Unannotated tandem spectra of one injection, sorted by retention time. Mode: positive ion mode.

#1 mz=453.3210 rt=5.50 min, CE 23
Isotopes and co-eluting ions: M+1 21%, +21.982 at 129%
mz,intensity
297.1122,100
215.9148,92
77.9850,92
204.8180,87

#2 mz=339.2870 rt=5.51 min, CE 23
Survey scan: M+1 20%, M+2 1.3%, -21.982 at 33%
mz,intensity
339.2869,100

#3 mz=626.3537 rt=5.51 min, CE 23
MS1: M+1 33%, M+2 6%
mz,intensity
349.0555,100
481.8932,83
471.1102,78
419.1257,76
242.8752,72
307.7651,71
309.9560,69
267.2175,68
193.9140,67

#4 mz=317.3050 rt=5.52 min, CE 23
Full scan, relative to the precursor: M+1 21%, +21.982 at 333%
mz,intensity
202.0658,100
271.3063,59
85.0048,58
201.1733,56
209.0894,56
279.1469,53
196.9181,49

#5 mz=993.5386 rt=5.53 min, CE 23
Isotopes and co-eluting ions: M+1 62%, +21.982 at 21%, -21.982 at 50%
mz,intensity
993.5396,100
919.4641,21
845.4000,2
485.3229,2
133.0854,2
448.9751,2
111.8884,2
718.2336,2
128.0614,1

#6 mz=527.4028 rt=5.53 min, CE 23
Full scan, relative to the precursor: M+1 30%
mz,intensity
133.0862,100
177.1123,56
202.0889,42
221.1381,41
472.6911,25
121.8750,24
170.8277,23
288.1036,23

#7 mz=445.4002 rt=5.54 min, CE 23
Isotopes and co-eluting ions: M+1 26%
mz,intensity
359.0289,100
360.0285,43
380.1010,41
369.7014,36
171.8376,35
203.2587,35
55.8924,35
132.9068,31
117.0750,29

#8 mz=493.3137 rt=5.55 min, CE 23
mz,intensity
493.3130,100
419.2389,6
478.6774,2
200.9924,2
79.9243,2
72.8786,2
88.8901,2
123.1166,2
84.0030,2
379.9198,2
322.9982,2
219.0785,2
106.9748,2
450.1663,2
336.1644,2
159.9410,2
386.8245,2
370.7110,2
467.6962,2

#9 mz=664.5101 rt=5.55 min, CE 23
mz,intensity
184.0732,100
173.1537,40
593.4276,13
289.2375,11

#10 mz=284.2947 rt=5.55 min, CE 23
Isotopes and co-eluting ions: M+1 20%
mz,intensity
284.2945,100

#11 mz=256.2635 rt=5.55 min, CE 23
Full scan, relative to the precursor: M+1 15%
mz,intensity
256.2633,100

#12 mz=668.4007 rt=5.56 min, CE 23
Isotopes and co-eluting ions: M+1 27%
mz,intensity
202.0891,100
349.0565,59
459.0469,54
170.0223,53
488.9290,52

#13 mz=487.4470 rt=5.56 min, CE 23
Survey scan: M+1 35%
mz,intensity
202.0656,100
319.9575,57
241.9758,56
284.1291,54
115.8689,54
64.9669,53
443.0599,53

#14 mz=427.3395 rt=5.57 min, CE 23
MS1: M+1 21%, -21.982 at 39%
mz,intensity
427.3391,100
371.2209,2
365.2844,2
409.2913,1
372.2214,1
69.0454,1
354.1463,1
124.8452,1
139.9550,1
293.9908,1
82.0454,1

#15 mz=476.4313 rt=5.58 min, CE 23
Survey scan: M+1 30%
mz,intensity
146.0906,100
302.2972,97
82.8841,93

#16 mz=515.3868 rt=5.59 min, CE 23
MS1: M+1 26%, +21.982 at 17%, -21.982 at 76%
mz,intensity
515.3859,100
104.1069,40
184.0732,40
497.3747,14
441.2244,3

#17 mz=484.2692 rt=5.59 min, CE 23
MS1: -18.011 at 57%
mz,intensity
484.2731,100
428.2873,28
133.0857,22
125.8353,19
89.0596,19
249.1266,15
121.9088,15
257.8916,15
418.6537,14
300.2129,14
142.9021,14
112.9462,13
74.8920,13

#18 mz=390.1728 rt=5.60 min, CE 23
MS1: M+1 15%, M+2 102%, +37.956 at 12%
mz,intensity
197.9887,100
211.7908,89
85.0834,88
85.0867,87
88.9782,84

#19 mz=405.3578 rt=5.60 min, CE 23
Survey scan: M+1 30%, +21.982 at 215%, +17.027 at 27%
mz,intensity
274.9832,100
71.0855,67
52.9727,54
83.9813,54
362.1510,52

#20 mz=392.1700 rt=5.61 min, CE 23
mz,intensity
202.0657,100
142.1227,90
103.0864,57
85.0761,54
81.0958,51
342.3775,49
125.9909,48
369.4499,48
75.0170,48
89.9761,47
53.9501,43

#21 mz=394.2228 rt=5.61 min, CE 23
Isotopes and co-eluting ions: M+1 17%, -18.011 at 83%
mz,intensity
202.0655,100
86.0600,82
278.8593,56
212.1074,56
289.9349,54
162.1414,53
64.9852,50
272.3166,50

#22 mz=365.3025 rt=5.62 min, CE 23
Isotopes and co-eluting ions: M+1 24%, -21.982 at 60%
mz,intensity
365.3025,100
86.0599,1

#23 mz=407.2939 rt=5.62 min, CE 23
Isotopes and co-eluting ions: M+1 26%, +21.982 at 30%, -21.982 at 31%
mz,intensity
407.2937,100
407.1635,1

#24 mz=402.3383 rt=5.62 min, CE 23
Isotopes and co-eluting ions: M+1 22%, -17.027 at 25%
mz,intensity
402.3441,100
267.2682,53
384.3347,33
186.2270,31
191.9432,25
176.9255,24
332.7502,23
383.3664,22
86.0177,22
96.0151,21

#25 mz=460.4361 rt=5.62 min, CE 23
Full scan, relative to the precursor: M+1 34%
mz,intensity
68.0199,100
326.0195,99
53.0374,92
321.8520,91
358.1624,87
66.9806,84
68.9959,81

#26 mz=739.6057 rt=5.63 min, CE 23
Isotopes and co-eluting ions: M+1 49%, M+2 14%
mz,intensity
665.5560,100
399.2957,59
184.0732,54
175.8509,51
299.1702,49
524.7904,46
679.5810,44
335.8615,43
673.1001,43
190.8780,42
736.6528,41
315.3051,40

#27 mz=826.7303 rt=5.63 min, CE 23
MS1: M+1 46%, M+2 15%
mz,intensity
102.1276,100

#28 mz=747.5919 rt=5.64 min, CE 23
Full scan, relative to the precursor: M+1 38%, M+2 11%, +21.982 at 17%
mz,intensity
747.5916,100
746.5964,1

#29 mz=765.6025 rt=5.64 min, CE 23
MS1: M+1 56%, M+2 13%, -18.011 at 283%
mz,intensity
747.5913,100
407.2934,21
381.2980,20
184.0734,14
748.5936,5
113.0096,4
222.7715,4
597.5284,4
196.7691,4
260.2096,4

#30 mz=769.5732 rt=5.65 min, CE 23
mz,intensity
769.5740,100
752.6102,6
751.6089,1
267.2683,1
268.2719,1
109.1011,1

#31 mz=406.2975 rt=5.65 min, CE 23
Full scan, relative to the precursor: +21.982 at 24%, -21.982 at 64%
mz,intensity
406.2974,100
127.0657,1
161.3807,1
145.8874,1

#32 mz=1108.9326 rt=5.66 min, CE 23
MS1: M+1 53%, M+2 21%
mz,intensity
707.5991,100
807.6333,90
607.5659,15
708.6023,13
806.6338,10
267.2685,9
706.6033,7
341.3058,6
808.6396,4
608.5703,3
541.3715,3
441.3383,3

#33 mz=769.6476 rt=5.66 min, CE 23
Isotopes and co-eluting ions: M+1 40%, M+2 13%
mz,intensity
752.6096,100
341.3047,15
338.1901,14
696.4951,14
184.0734,10
267.2678,9
97.1010,8

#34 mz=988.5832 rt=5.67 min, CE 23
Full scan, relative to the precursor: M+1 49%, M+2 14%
mz,intensity
451.0140,100
507.0774,43
525.0875,19
581.1501,17
469.0249,12
563.1392,12
433.0036,11
535.1458,11
637.2124,10
591.2054,10
479.0807,8
473.1458,7
461.0718,7
405.0094,6
603.2810,6
547.2158,5
647.2709,4
721.3397,4
517.1334,4
491.1549,4
361.0207,3
463.0903,3
619.2032,3
575.2847,3
489.0648,3
435.0929,3
202.0887,3
423.0193,3

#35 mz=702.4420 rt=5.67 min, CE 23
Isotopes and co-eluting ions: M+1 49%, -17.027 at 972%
mz,intensity
184.0732,100
202.0889,37
223.1063,22
389.8112,21
134.9895,21
200.2377,20
488.1533,20
401.2947,19
183.1180,18
89.9444,18

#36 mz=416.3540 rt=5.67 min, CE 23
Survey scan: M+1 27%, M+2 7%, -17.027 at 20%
mz,intensity
267.2691,100
328.3315,100
312.1330,91
80.0662,88

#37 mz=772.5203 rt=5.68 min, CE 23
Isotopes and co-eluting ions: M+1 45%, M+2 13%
mz,intensity
88.1120,100
369.0814,4
425.1438,4
102.1277,3
313.0181,2

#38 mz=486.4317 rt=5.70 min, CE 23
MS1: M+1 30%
mz,intensity
356.7529,100
326.9211,99
88.9783,97
65.9978,91

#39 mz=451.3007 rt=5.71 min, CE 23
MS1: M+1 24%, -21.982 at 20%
mz,intensity
451.3013,100
277.7832,1
81.0922,1
56.9280,1
136.9583,1

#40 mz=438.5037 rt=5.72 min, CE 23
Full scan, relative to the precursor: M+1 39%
mz,intensity
438.5031,100
407.2939,1
318.0820,1
428.8007,1
421.3096,1
321.7065,1
99.0831,1
104.1135,1

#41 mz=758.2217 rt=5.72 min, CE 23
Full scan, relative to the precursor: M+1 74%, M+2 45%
mz,intensity
299.0616,100
429.0877,62
503.1073,59
281.0511,51
355.0700,45
415.0369,37
359.0288,35
184.0733,27
239.0950,20
221.0843,20
341.0190,15
149.0450,12
225.0431,11
723.5909,9
758.2226,7
167.0560,6
202.0886,6
295.1028,5
110.0599,4
523.0250,4
741.9791,4
567.0974,4
133.0528,4
671.4126,4
722.5980,4
369.1225,4

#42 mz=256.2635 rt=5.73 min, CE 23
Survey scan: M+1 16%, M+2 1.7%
mz,intensity
256.2633,100

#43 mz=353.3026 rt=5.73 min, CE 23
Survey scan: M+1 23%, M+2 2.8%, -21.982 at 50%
mz,intensity
353.3022,100

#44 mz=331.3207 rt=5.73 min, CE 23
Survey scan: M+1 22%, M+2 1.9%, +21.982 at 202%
mz,intensity
260.1573,100
93.8693,92
248.9629,89
117.9105,86
292.8529,85

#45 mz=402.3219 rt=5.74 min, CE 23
mz,intensity
385.2956,100
346.7077,48
175.1562,46
294.3668,44
384.3346,42
116.9610,39
214.9304,39
111.1176,38
57.0184,38
198.7670,37

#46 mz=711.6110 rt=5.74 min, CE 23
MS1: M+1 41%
mz,intensity
184.0733,100
202.0887,11
102.1278,10
141.1528,9
273.2124,9
360.1663,8
78.1008,8
306.9445,7

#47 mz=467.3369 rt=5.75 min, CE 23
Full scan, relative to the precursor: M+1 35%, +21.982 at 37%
mz,intensity
176.0294,100

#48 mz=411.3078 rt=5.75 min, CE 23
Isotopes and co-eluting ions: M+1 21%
mz,intensity
379.3016,100
125.0209,93
108.0544,91
82.9267,65
393.3178,59
123.0421,59
271.0602,56
130.1084,54
89.9818,54
77.0667,54
323.9841,49

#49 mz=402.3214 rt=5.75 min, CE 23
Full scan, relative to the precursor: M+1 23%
mz,intensity
137.0180,100
55.1184,89
169.9194,75
142.2360,73
159.5418,72
193.3988,69
235.1987,69
192.2934,67
61.2592,63
63.4068,63

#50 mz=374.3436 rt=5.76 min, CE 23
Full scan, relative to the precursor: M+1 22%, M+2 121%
mz,intensity
152.0067,100
196.9206,100
130.0105,90
61.0468,80

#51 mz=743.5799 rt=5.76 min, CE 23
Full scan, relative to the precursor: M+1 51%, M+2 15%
mz,intensity
743.5886,100
184.0732,79
379.0107,39
305.2826,33
357.7050,32
729.9852,32
372.3438,32
459.8253,30

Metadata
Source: Homo sapiens
Acquired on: Thermo Orbitrap Exploris 240
Study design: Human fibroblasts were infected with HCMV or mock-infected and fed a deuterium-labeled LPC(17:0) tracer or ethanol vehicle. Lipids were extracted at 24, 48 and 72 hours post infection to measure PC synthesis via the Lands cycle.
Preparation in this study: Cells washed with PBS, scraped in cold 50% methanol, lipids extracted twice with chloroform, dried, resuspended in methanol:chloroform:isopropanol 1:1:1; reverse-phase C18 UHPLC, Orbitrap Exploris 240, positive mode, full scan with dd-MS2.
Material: cultured fibroblast cells
Treatment: HCMV infection (TB40/E-GFP)
Strain: HFF-hTERT fibroblasts
Time: 72 hours post infection
Data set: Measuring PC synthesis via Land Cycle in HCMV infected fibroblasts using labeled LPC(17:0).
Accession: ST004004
